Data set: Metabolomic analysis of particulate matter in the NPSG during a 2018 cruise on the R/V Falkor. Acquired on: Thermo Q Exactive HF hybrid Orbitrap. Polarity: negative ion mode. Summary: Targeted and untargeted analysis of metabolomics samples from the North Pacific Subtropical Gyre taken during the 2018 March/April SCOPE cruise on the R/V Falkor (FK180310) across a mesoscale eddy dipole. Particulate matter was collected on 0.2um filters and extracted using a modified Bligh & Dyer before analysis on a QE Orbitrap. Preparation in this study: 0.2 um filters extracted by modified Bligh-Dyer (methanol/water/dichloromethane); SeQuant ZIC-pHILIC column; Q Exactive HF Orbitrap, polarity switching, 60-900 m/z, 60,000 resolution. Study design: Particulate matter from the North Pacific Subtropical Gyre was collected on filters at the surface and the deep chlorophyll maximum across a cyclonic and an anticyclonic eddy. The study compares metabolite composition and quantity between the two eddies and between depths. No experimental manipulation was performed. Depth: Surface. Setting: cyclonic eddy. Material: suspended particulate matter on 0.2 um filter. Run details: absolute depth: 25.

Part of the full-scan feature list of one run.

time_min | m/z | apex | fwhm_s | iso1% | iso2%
8.53 | 171.914 | 7.6e4 | 33 | - | -
8.53 | 138.066 | 6.8e4 | 12 | - | -
8.54 | 187.097 | 1.9e5 | 40 | - | -
8.54 | 172.910 | 1.2e5 | 43 | - | -
8.54 | 331.919 | 8.8e4 | 33 | - | -
8.54 | 110.933 | 6.9e4 | 9 | - | -
8.56 | 258.921 | 2.1e5 | 41 | - | -
8.56 | 61.027 | 1.5e5 | 6 | - | -
8.56 | 234.931 | 6.9e4 | 33 | - | -
8.57 | 198.954 | 4.0e5 | 56 | - | -
8.57 | 168.916 | 2.7e5 | 47 | - | -
8.57 | 156.911 | 8.3e4 | 11 | - | -
8.57 | 188.847 | 8.0e4 | 48 | - | -
8.57 | 172.957 | 6.6e4 | 49 | - | -
8.59 | 245.086 | 6.1e4 | 34 | - | -
8.60 | 188.879 | 3.2e5 | 42 | - | -
8.60 | 197.958 | 1.1e5 | 23 | - | -
8.60 | 108.019 | 6.8e4 | 12 | - | -
8.62 | 184.894 | 6.2e4 | 27 | - | -
8.63 | 244.083 | 5.6e5 | 24 | - | -
8.63 | 330.919 | 3.5e5 | 32 | - | -
8.63 | 252.942 | 2.0e5 | 35 | - | -
8.63 | 94.981 | 7.1e4 | 11 | - | -
8.63 | 113.060 | 6.5e4 | 12 | - | -
8.65 | 288.910 | 6.2e4 | 12 | - | -
8.66 | 214.859 | 1.6e5 | 44 | - | -
8.66 | 333.156 | 7.5e4 | 27 | - | -
8.66 | 181.071 | 7.5e4 | 8 | - | -
8.66 | 307.140 | 7.2e4 | 24 | - | -
8.66 | 99.019 | 7.0e4 | 17 | - | -
8.68 | 60.967 | 3.9e5 | 7 | - | -
8.68 | 189.880 | 9.1e4 | 41 | - | -
8.70 | 199.954 | 6.8e4 | 20 | - | -
8.70 | 338.006 | 6.8e4 | 14 | - | -
8.70 | 137.940 | 6.2e4 | 30 | - | -
8.71 | 110.933 | 7.1e4 | 12 | - | -
8.71 | 275.114 | 6.8e4 | 44 | - | -
8.74 | 217.048 | 2.7e5 | 21 | - | -
8.74 | 232.925 | 1.1e5 | 30 | - | -
8.76 | 219.045 | 1.2e5 | 20 | - | -
8.79 | 289.070 | 1.9e5 | 25 | - | -
8.79 | 61.017 | 1.3e5 | 18 | - | -
8.79 | 60.947 | 8.8e4 | 11 | - | -
8.79 | 146.071 | 7.8e4 | 10 | - | -
8.79 | 61.036 | 7.0e4 | 14 | - | -
8.79 | 291.067 | 6.8e4 | 22 | - | -
8.82 | 150.066 | 9.5e4 | 25 | - | -
8.82 | 125.035 | 8.3e4 | 14 | - | -
8.83 | 254.939 | 7.5e4 | 31 | - | -
8.85 | 117.055 | 6.3e4 | 29 | - | -
8.86 | 89.968 | 1.4e5 | 14 | - | -
8.86 | 183.067 | 6.3e4 | 8 | - | -
8.88 | 130.040 | 2.3e5 | 6 | - | -
8.88 | 131.035 | 2.0e5 | 5 | - | -
8.88 | 246.057 | 1.5e5 | 48 | - | -
8.88 | 198.078 | 8.5e4 | 16 | - | -
8.88 | 114.019 | 6.2e4 | 27 | - | -
8.89 | 96.921 | 4.8e5 | 43 | - | -
8.89 | 65.013 | 1.5e5 | 6 | - | -
8.91 | 172.028 | 7.2e4 | 6 | - | -
8.92 | 101.023 | 6.6e4 | 32 | - | -
8.94 | 115.920 | 8.4e4 | 56 | - | -
8.94 | 110.898 | 6.8e4 | 41 | - | -
8.96 | 227.353 | 7.7e4 | 25 | - | -
8.97 | 90.009 | 1.4e5 | 6 | - | -
8.97 | 60.957 | 6.0e4 | 22 | - | -
9.02 | 116.917 | 8.8e4 | 38 | - | -
9.03 | 131.035 | 2.3e5 | 12 | - | -
9.03 | 66.009 | 1.1e5 | 5 | - | -
9.03 | 190.073 | 6.4e4 | 10 | - | -
9.03 | 146.035 | 6.2e4 | 12 | - | -
9.05 | 96.921 | 4.9e5 | 7 | - | -
9.05 | 60.967 | 1.6e5 | 7 | - | -
9.05 | 215.032 | 1.4e5 | 41 | - | -
9.05 | 60.870 | 1.1e5 | 9 | - | -
9.08 | 108.901 | 9.2e4 | 19 | - | -
9.08 | 172.062 | 7.4e4 | 14 | - | -
9.11 | 123.901 | 1.8e5 | 29 | - | -
9.12 | 125.899 | 6.9e4 | 18 | - | -
9.14 | 96.921 | 4.3e5 | 14 | - | -
9.17 | 167.020 | 7.7e4 | 14 | - | -
9.18 | 61.001 | 1.1e5 | 6 | - | -
9.20 | 60.870 | 6.4e4 | 7 | - | -
9.21 | 74.939 | 3.9e5 | 14 | - | -
9.21 | 154.017 | 1.2e5 | 17 | - | -
9.21 | 174.045 | 9.3e4 | 5 | - | -
9.23 | 176.042 | 6.2e4 | 5 | - | -
9.24 | 286.107 | 8.2e4 | 10 | - | -
9.26 | 167.012 | 9.4e4 | 23 | - | -
9.26 | 263.114 | 7.9e4 | 27 | - | -
9.28 | 834.679 | 7.8e4 | 15 | - | -
9.28 | 842.001 | 7.4e4 | 11 | - | -
9.28 | 641.665 | 7.4e4 | 17 | - | -
9.28 | 692.005 | 6.9e4 | 12 | - | -
9.28 | 408.988 | 6.6e4 | 17 | - | -
9.29 | 127.942 | 1.0e5 | 18 | - | -
9.31 | 197.973 | 4.4e5 | 22 | - | -
9.31 | 250.976 | 1.4e5 | 18 | - | -
9.31 | 409.987 | 1.3e5 | 14 | - | -
9.31 | 499.657 | 1.2e5 | 8 | - | -
9.31 | 697.331 | 1.1e5 | 9 | - | -
9.31 | 783.672 | 9.0e4 | 8 | 86 | -
9.31 | 732.000 | 8.7e4 | 9 | - | -
9.31 | 802.672 | 8.7e4 | 10 | - | -
9.31 | 357.982 | 8.6e4 | 15 | - | -
9.31 | 135.029 | 8.5e4 | 27 | - | -
9.31 | 622.998 | 8.3e4 | 15 | 64 | -
9.31 | 130.956 | 6.8e4 | 9 | - | -
9.31 | 787.001 | 6.6e4 | 8 | - | -
9.31 | 519.987 | 6.5e4 | 8 | - | -
9.31 | 730.003 | 6.2e4 | 15 | 59 | -
9.32 | 144.969 | 3.7e5 | 19 | - | -
9.32 | 836.010 | 3.3e5 | 9 | 57 | 94
9.32 | 125.945 | 2.7e5 | 20 | - | -
9.32 | 840.004 | 2.3e5 | 7 | 26 | -
9.32 | 695.334 | 2.3e5 | 9 | - | -
9.32 | 328.484 | 2.2e5 | 17 | - | -
9.32 | 329.483 | 2.2e5 | 18 | - | -
9.32 | 355.985 | 1.8e5 | 16 | - | -
9.32 | 106.922 | 1.8e5 | 18 | - | -
9.32 | 354.986 | 1.6e5 | 16 | - | -
9.32 | 694.002 | 1.5e5 | 10 | - | -
9.32 | 517.990 | 1.4e5 | 10 | - | -
9.32 | 693.336 | 1.3e5 | 7 | - | -
9.32 | 331.480 | 1.1e5 | 18 | - | -
9.32 | 835.013 | 1.1e5 | 8 | 85 | -
9.32 | 463.988 | 1.1e5 | 13 | - | -
9.32 | 658.666 | 1.1e5 | 7 | - | -
9.32 | 692.671 | 1.0e5 | 5 | - | -
9.32 | 500.322 | 1.0e5 | 11 | - | -
9.32 | 677.000 | 9.6e4 | 11 | - | -
9.32 | 624.996 | 9.3e4 | 6 | - | -
9.32 | 597.495 | 8.9e4 | 8 | - | -
9.32 | 407.989 | 8.8e4 | 13 | - | -
9.32 | 437.486 | 8.7e4 | 6 | - | -
9.32 | 570.993 | 8.6e4 | 9 | 50 | -
9.32 | 622.000 | 8.6e4 | 13 | - | -
9.32 | 803.338 | 8.4e4 | 7 | - | -
9.32 | 659.998 | 8.3e4 | 13 | - | -
9.32 | 800.675 | 7.9e4 | 6 | - | -
9.32 | 383.485 | 7.8e4 | 10 | - | -
9.32 | 382.486 | 7.6e4 | 16 | - | -
9.32 | 625.994 | 7.5e4 | 9 | - | -
9.32 | 496.994 | 7.2e4 | 7 | - | -
9.32 | 232.925 | 7.2e4 | 6 | - | -
9.32 | 834.013 | 7.0e4 | 13 | - | -
9.32 | 642.329 | 6.8e4 | 12 | - | -
9.32 | 569.994 | 6.2e4 | 11 | - | -
9.32 | 658.002 | 6.0e4 | 10 | - | -
9.34 | 123.948 | 2.7e5 | 22 | - | -
9.34 | 462.990 | 2.0e5 | 15 | - | -
9.34 | 301.983 | 1.9e5 | 18 | - | -
9.34 | 836.676 | 1.9e5 | 9 | 98 | -
9.34 | 694.668 | 1.9e5 | 9 | 24 | 80
9.34 | 695.999 | 1.8e5 | 8 | 19 | 34
9.34 | 330.481 | 1.7e5 | 17 | - | -
9.34 | 839.005 | 1.4e5 | 15 | 113 | -
9.34 | 464.987 | 1.3e5 | 17 | 45 | 38
9.34 | 623.996 | 1.3e5 | 11 | - | -
9.34 | 490.490 | 1.3e5 | 11 | 50 | 62
9.34 | 497.660 | 1.2e5 | 7 | - | -
9.34 | 91.966 | 1.1e5 | 21 | - | -
9.34 | 783.006 | 1.0e5 | 10 | 75 | 97
9.34 | 299.986 | 1.0e5 | 18 | - | -
9.34 | 596.497 | 8.9e4 | 19 | - | -
9.34 | 436.488 | 8.5e4 | 12 | - | -
9.34 | 498.325 | 8.4e4 | 14 | - | -
9.34 | 488.493 | 8.2e4 | 17 | - | -
9.34 | 595.498 | 8.0e4 | 8 | - | -
9.34 | 661.330 | 7.3e4 | 6 | - | -
9.34 | 358.980 | 6.4e4 | 18 | - | -
9.34 | 516.659 | 6.1e4 | 9 | 124 | -
9.35 | 838.673 | 2.2e5 | 7 | 25 | 45
9.35 | 356.983 | 1.8e5 | 16 | - | -
9.35 | 515.993 | 1.2e5 | 15 | - | -
9.35 | 659.332 | 1.1e5 | 6 | - | -
9.35 | 460.993 | 1.1e5 | 11 | - | -
9.35 | 498.991 | 1.1e5 | 11 | - | -
9.35 | 461.991 | 9.6e4 | 17 | - | -
9.35 | 489.492 | 8.8e4 | 15 | - | -
9.35 | 243.099 | 8.5e4 | 18 | - | -
9.35 | 677.666 | 7.7e4 | 12 | 72 | -
9.35 | 640.999 | 6.9e4 | 7 | - | -
9.35 | 305.977 | 6.3e4 | 23 | - | -
9.37 | 128.998 | 1.9e5 | 5 | - | -
9.37 | 303.980 | 1.6e5 | 23 | - | -
9.37 | 108.919 | 1.6e5 | 18 | - | -
9.37 | 327.486 | 1.2e5 | 11 | - | -
9.37 | 660.663 | 1.2e5 | 5 | - | -
9.37 | 130.995 | 1.1e5 | 5 | - | -
9.37 | 199.970 | 9.4e4 | 26 | - | -
9.37 | 353.988 | 6.9e4 | 13 | - | -
9.37 | 802.005 | 6.6e4 | 16 | - | -
9.37 | 837.673 | 6.3e4 | 13 | - | -
9.37 | 435.490 | 6.2e4 | 20 | - | -
9.38 | 246.982 | 1.1e5 | 20 | - | -
9.38 | 63.991 | 8.9e4 | 23 | - | -
9.38 | 784.338 | 7.4e4 | 14 | - | -
9.41 | 148.863 | 5.8e5 | 31 | - | -
9.41 | 130.504 | 6.5e4 | 12 | - | -
9.44 | 112.984 | 7.5e4 | 46 | - | -
9.46 | 150.860 | 7.6e4 | 23 | - | -
9.46 | 130.916 | 6.8e4 | 28 | - | -
9.48 | 128.918 | 6.6e4 | 32 | - | -
9.48 | 88.003 | 6.3e4 | 28 | - | -
9.49 | 131.274 | 6.8e4 | 23 | - | -
9.49 | 130.504 | 6.3e4 | 4 | - | -
9.51 | 60.983 | 1.0e5 | 6 | - | -
9.51 | 128.864 | 7.2e4 | 26 | - | -
9.51 | 130.809 | 7.1e4 | 8 | - | -
9.52 | 156.911 | 1.3e5 | 21 | - | -
9.55 | 96.921 | 2.8e5 | 21 | - | -
9.55 | 133.051 | 1.1e5 | 7 | - | -
9.58 | 184.007 | 7.3e4 | 26 | - | -
9.58 | 65.997 | 6.8e4 | 8 | - | -
9.58 | 68.013 | 6.5e4 | 9 | - | -
9.60 | 208.934 | 1.3e5 | 10 | - | -
9.60 | 240.790 | 7.6e4 | 6 | - | -
9.60 | 138.920 | 7.0e4 | 7 | - | -
9.60 | 174.077 | 6.6e4 | 13 | - | -
9.62 | 76.990 | 1.8e5 | 5 | - | -
9.62 | 292.073 | 1.7e5 | 9 | - | -
9.62 | 242.080 | 1.0e5 | 10 | - | -
9.62 | 213.862 | 8.7e4 | 6 | - | -
9.62 | 252.942 | 8.0e4 | 7 | - | -
9.62 | 286.765 | 6.7e4 | 6 | - | -
9.62 | 202.860 | 6.6e4 | 11 | - | -
9.63 | 186.882 | 6.0e5 | 9 | - | -
9.63 | 208.843 | 5.7e5 | 7 | 21 | 34
9.63 | 204.848 | 5.2e5 | 7 | - | -
9.63 | 223.816 | 4.2e5 | 4 | - | -
9.63 | 214.859 | 3.5e5 | 8 | - | -
9.63 | 318.735 | 3.1e5 | 5 | 29 | 108
9.63 | 212.862 | 2.8e5 | 8 | - | -
9.63 | 322.729 | 2.6e5 | 5 | 29 | -
9.63 | 284.768 | 1.9e5 | 5 | - | -
9.63 | 282.771 | 1.8e5 | 5 | - | -
9.63 | 187.883 | 1.7e5 | 7 | - | -
9.63 | 60.869 | 1.5e5 | 8 | - | -
9.63 | 321.733 | 1.4e5 | 4 | - | -
9.63 | 205.849 | 1.4e5 | 9 | - | -
9.63 | 312.909 | 1.4e5 | 7 | - | -
9.63 | 186.891 | 1.4e5 | 9 | - | -
9.63 | 316.738 | 1.3e5 | 3 | - | -
9.63 | 192.874 | 1.1e5 | 5 | - | -
9.63 | 330.919 | 9.5e4 | 7 | - | -
9.63 | 215.860 | 9.3e4 | 5 | - | -
9.63 | 204.857 | 7.6e4 | 7 | - | -
9.63 | 244.873 | 6.6e4 | 7 | - | -
9.63 | 197.958 | 6.4e4 | 13 | - | -
9.65 | 170.913 | 6.2e5 | 10 | 20 | 33
9.65 | 61.001 | 2.9e5 | 5 | - | -
9.65 | 207.846 | 2.2e5 | 6 | - | -
9.65 | 169.917 | 1.9e5 | 9 | - | -
9.65 | 216.856 | 1.8e5 | 8 | - | -
9.65 | 184.894 | 1.8e5 | 9 | - | -
9.65 | 170.881 | 1.2e5 | 8 | - | -
9.65 | 314.906 | 8.0e4 | 4 | - | -
9.65 | 217.930 | 6.9e4 | 6 | - | -
9.66 | 108.936 | 4.7e5 | 11 | - | -
9.66 | 96.953 | 1.6e5 | 9 | - | -
9.66 | 228.904 | 1.3e5 | 7 | - | -
9.66 | 246.870 | 8.0e4 | 7 | - | -
9.68 | 166.927 | 2.0e5 | 10 | - | -
9.68 | 151.950 | 2.0e5 | 14 | - | -
9.69 | 152.947 | 5.7e5 | 9 | 19 | 16
9.69 | 134.864 | 5.7e5 | 10 | - | -
9.69 | 136.862 | 2.5e5 | 10 | - | -
9.69 | 167.836 | 2.5e5 | 5 | - | -
9.69 | 110.933 | 2.2e5 | 10 | - | -
9.69 | 74.961 | 2.1e5 | 17 | - | -
9.69 | 208.941 | 1.7e5 | 15 | - | -
9.69 | 155.058 | 1.5e5 | 25 | - | -
9.69 | 197.808 | 1.0e5 | 4 | - | -
9.69 | 168.924 | 1.0e5 | 6 | - | -
9.69 | 168.836 | 9.5e4 | 7 | - | -
9.69 | 120.954 | 8.2e4 | 12 | - | -
9.69 | 76.958 | 7.9e4 | 17 | - | -
9.69 | 195.811 | 7.2e4 | 8 | - | -
9.71 | 60.983 | 6.5e5 | 8 | - | -
9.71 | 169.833 | 4.0e5 | 4 | - | -
9.71 | 170.833 | 2.2e5 | 6 | - | -
9.71 | 171.831 | 1.8e5 | 5 | - | -
9.71 | 172.830 | 1.3e5 | 13 | - | -
9.71 | 132.951 | 1.2e5 | 13 | - | -
9.71 | 210.938 | 1.2e5 | 15 | - | -
9.71 | 186.078 | 1.1e5 | 6 | - | -
9.71 | 61.037 | 8.6e4 | 4 | - | -
9.75 | 60.870 | 3.5e5 | 8 | - | -
9.75 | 154.061 | 1.1e5 | 11 | - | -
9.75 | 149.962 | 8.7e4 | 24 | - | -
9.75 | 88.039 | 8.7e4 | 13 | - | -
9.75 | 190.942 | 8.2e4 | 12 | - | -
9.77 | 157.997 | 1.2e5 | 16 | - | -
9.77 | 243.124 | 1.0e5 | 18 | - | -
9.77 | 171.102 | 8.9e4 | 18 | - | -
9.77 | 160.979 | 7.4e4 | 7 | - | -
9.79 | 273.135 | 1.0e5 | 21 | - | -
9.79 | 247.082 | 8.0e4 | 7 | - | -
9.80 | 155.999 | 3.7e5 | 96 | - | -
9.80 | 192.972 | 2.8e5 | 24 | - | -
9.80 | 61.998 | 1.4e5 | 7 | - | -
9.80 | 71.013 | 1.0e5 | 11 | - | -
9.80 | 208.950 | 6.2e4 | 7 | - | -
9.82 | 128.031 | 3.4e5 | 15 | - | -
9.82 | 126.002 | 1.5e5 | 14 | - | -
9.82 | 60.973 | 1.1e5 | 17 | - | -
9.82 | 61.986 | 1.1e5 | 19 | - | -
9.82 | 94.963 | 7.8e4 | 13 | - | -
9.82 | 136.978 | 7.5e4 | 15 | - | -
9.83 | 346.056 | 1.9e5 | 23 | - | -
9.83 | 83.049 | 1.1e5 | 18 | - | -
9.85 | 79.956 | 1.1e5 | 11 | - | -
9.86 | 115.075 | 4.1e5 | 18 | - | -
9.86 | 135.944 | 1.5e5 | 46 | - | -
9.86 | 61.010 | 1.2e5 | 20 | - | -
9.86 | 61.037 | 1.1e5 | 6 | - | -
9.86 | 245.103 | 9.0e4 | 18 | - | -
9.88 | 152.970 | 8.5e4 | 16 | - | -
9.88 | 291.145 | 7.9e4 | 11 | - | -
9.89 | 168.004 | 6.8e4 | 6 | - | -
9.91 | 129.091 | 1.6e5 | 64 | - | -
9.91 | 96.953 | 6.8e4 | 6 | - | -
9.92 | 121.051 | 3.7e5 | 11 | - | -
9.92 | 175.061 | 2.9e5 | 39 | - | -
9.92 | 127.050 | 1.6e5 | 15 | - | -
9.92 | 185.082 | 1.5e5 | 62 | - | -
9.92 | 90.009 | 1.4e5 | 12 | - | -
9.92 | 263.114 | 9.6e4 | 20 | - | -
9.92 | 203.056 | 9.2e4 | 24 | - | -
9.94 | 61.027 | 2.5e5 | 18 | - | -
9.94 | 143.070 | 2.4e5 | 62 | - | -
9.94 | 233.103 | 1.2e5 | 62 | - | -
9.94 | 333.156 | 9.8e4 | 16 | - | -
9.94 | 185.154 | 7.1e4 | 8 | - | -
9.95 | 61.002 | 2.1e5 | 7 | - | -
9.95 | 60.974 | 1.4e5 | 24 | - | -
9.95 | 168.015 | 1.2e5 | 12 | - | -
9.95 | 61.009 | 1.2e5 | 19 | - | -
9.97 | 92.024 | 5.6e5 | 11 | - | -
9.97 | 163.062 | 3.9e5 | 6 | - | -
9.97 | 159.066 | 3.8e5 | 66 | - | -
9.97 | 130.040 | 3.8e5 | 7 | - | -
9.97 | 65.013 | 3.7e5 | 8 | - | -
9.97 | 136.051 | 3.7e5 | 13 | - | -
9.97 | 68.013 | 3.7e5 | 12 | - | -
9.97 | 148.051 | 3.5e5 | 15 | - | -
9.97 | 171.067 | 3.4e5 | 17 | - | -
9.97 | 133.051 | 3.1e5 | 12 | - | -
9.97 | 66.009 | 3.0e5 | 9 | - | -
9.97 | 134.035 | 2.8e5 | 13 | - | -
9.97 | 81.045 | 2.8e5 | 14 | - | -
9.97 | 122.035 | 2.7e5 | 11 | - | -
9.97 | 147.067 | 2.3e5 | 15 | - | -
9.97 | 123.055 | 2.1e5 | 16 | - | -
9.97 | 124.051 | 2.1e5 | 10 | - | -
9.97 | 110.035 | 1.7e5 | 15 | - | -
9.97 | 125.035 | 1.6e5 | 10 | - | -
9.97 | 172.062 | 1.6e5 | 8 | - | -
9.97 | 93.008 | 1.6e5 | 10 | - | -
9.97 | 146.071 | 1.5e5 | 14 | - | -
9.97 | 202.073 | 1.4e5 | 10 | - | -
9.97 | 162.066 | 1.3e5 | 23 | - | -
9.97 | 144.056 | 1.3e5 | 17 | - | -
9.97 | 256.947 | 1.1e5 | 16 | - | -
9.97 | 96.056 | 1.1e5 | 6 | - | -
9.97 | 100.039 | 1.0e5 | 19 | - | -
9.97 | 174.974 | 9.4e4 | 16 | - | -
9.97 | 134.985 | 9.3e4 | 7 | - | -
9.97 | 146.035 | 8.5e4 | 8 | - | -
9.98 | 91.029 | 6.1e5 | 5 | - | -
9.98 | 61.017 | 5.8e5 | 7 | - | -
9.98 | 82.029 | 3.2e5 | 9 | - | -
9.98 | 82.040 | 2.8e5 | 14 | - | -
9.98 | 105.045 | 2.8e5 | 13 | - | -
9.98 | 143.107 | 2.1e5 | 79 | - | -
9.98 | 65.997 | 2.0e5 | 10 | - | -
9.98 | 186.078 | 1.9e5 | 13 | - | -
9.98 | 97.065 | 1.5e5 | 32 | - | -
9.98 | 74.024 | 1.2e5 | 13 | - | -
9.98 | 307.052 | 1.1e5 | 8 | - | -
9.98 | 237.124 | 8.6e4 | 5 | - | -
9.98 | 207.953 | 7.2e4 | 8 | - | -
10.00 | 118.040 | 2.8e5 | 12 | - | -
10.00 | 203.092 | 1.5e5 | 65 | - | -
10.00 | 160.051 | 1.0e5 | 14 | - | -
10.00 | 347.033 | 9.6e4 | 6 | - | -
10.00 | 127.896 | 8.4e4 | 5 | - | -
10.01 | 61.017 | 3.4e5 | 18 | - | -
10.01 | 135.970 | 2.5e5 | 81 | - | -
10.01 | 219.087 | 2.3e5 | 42 | - | -
10.01 | 249.970 | 2.2e5 | 19 | - | -
10.01 | 289.054 | 1.6e5 | 13 | - | -
10.01 | 173.977 | 1.1e5 | 18 | - | -
10.01 | 213.073 | 1.0e5 | 13 | - | -
10.01 | 183.067 | 7.4e4 | 8 | - | -
10.01 | 213.089 | 6.2e4 | 7 | - | -
10.03 | 289.042 | 3.6e5 | 15 | - | -
10.03 | 363.079 | 1.9e5 | 15 | - | -
10.03 | 231.087 | 1.5e5 | 41 | - | -
